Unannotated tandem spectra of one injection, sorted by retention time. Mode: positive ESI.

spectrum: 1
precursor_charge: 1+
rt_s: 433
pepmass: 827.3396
Peak m/z	height
447.072	1.000
401.067	0.520
827.340	0.370
429.062	0.128
448.075	0.085

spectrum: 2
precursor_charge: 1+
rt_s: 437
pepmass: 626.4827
Peak m/z	height
157.122	1.000
115.075	0.450
117.091	0.176
123.080	0.141
123.042	0.131
101.096	0.104
101.060	0.095
115.086	0.089
137.057	0.077
111.080	0.075
175.133	0.071
109.065	0.057
158.125	0.055
351.301	0.050
113.060	0.048
181.084	0.046
195.100	0.042
197.078	0.042
209.078	0.041

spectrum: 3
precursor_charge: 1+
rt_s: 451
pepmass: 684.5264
Peak m/z	height
157.122	1.000
115.075	0.504
117.091	0.124
123.042	0.118
137.057	0.107
215.164	0.095
123.080	0.081
101.096	0.073
158.126	0.060
175.133	0.059
209.078	0.056
113.060	0.056
169.086	0.045
111.080	0.044
197.078	0.042
237.110	0.041

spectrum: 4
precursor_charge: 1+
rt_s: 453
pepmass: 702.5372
Peak m/z	height
145.122	1.000
227.200	0.144
117.091	0.104
123.042	0.080
123.080	0.073
203.164	0.072
137.057	0.055
175.133	0.052
101.060	0.050
113.060	0.045

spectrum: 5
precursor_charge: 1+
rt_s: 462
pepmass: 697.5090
Peak m/z	height
157.122	1.000
115.075	0.627
117.091	0.191
123.042	0.065
158.125	0.057
175.133	0.054
123.080	0.053
101.096	0.048

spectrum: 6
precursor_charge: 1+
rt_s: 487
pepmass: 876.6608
Peak m/z	height
145.122	1.000
283.019	0.345
117.091	0.112
123.041	0.077
175.133	0.066
109.101	0.048
115.075	0.047
197.078	0.045
123.080	0.045
237.109	0.044
284.022	0.043
113.059	0.041

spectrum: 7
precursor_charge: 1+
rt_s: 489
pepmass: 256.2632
Peak m/z	height
256.263	1.000
137.096	0.556
173.985	0.168
215.011	0.126
179.107	0.067
191.971	0.066
139.075	0.055
123.080	0.052
191.995	0.051
214.987	0.051
109.101	0.047
239.128	0.047
111.080	0.046
193.122	0.045
113.060	0.039
111.044	0.038
155.974	0.038
174.980	0.033
221.117	0.033
238.144	0.031
138.099	0.029
115.075	0.027

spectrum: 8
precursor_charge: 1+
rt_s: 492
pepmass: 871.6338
Peak m/z	height
157.122	1.000
115.075	0.540
117.091	0.198
101.096	0.087
175.132	0.067
594.554	0.048
593.549	0.043
567.499	0.040

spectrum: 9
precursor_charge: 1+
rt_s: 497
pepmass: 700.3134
Peak m/z	height
659.287	1.000
660.290	0.202
700.314	0.164

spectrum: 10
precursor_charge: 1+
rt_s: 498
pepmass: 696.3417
Peak m/z	height
581.243	1.000
525.180	0.315
637.305	0.285
582.246	0.156
638.309	0.059

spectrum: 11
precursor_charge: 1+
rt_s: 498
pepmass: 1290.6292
Peak m/z	height
637.305	1.000
581.243	0.981
525.180	0.143
638.308	0.123
582.245	0.101

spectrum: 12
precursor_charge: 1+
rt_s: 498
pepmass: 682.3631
Peak m/z	height
581.243	1.000
637.305	0.509
584.253	0.334
525.180	0.301
582.246	0.239
123.042	0.188
540.468	0.174
496.271	0.153
552.332	0.137
638.308	0.121
583.248	0.111
123.080	0.097
113.060	0.091
608.393	0.091
528.186	0.089
495.266	0.083
209.078	0.080
585.253	0.073
137.057	0.068
115.075	0.063
541.475	0.063
195.099	0.060

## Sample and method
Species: Streptomyces sp.
MS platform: Q Exactive
This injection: time: 14 days; medium: ISP-2 agar; material: culture extract; extract: methanol; method: C18 reversed phase, positive mode DDA, Q Exactive
Data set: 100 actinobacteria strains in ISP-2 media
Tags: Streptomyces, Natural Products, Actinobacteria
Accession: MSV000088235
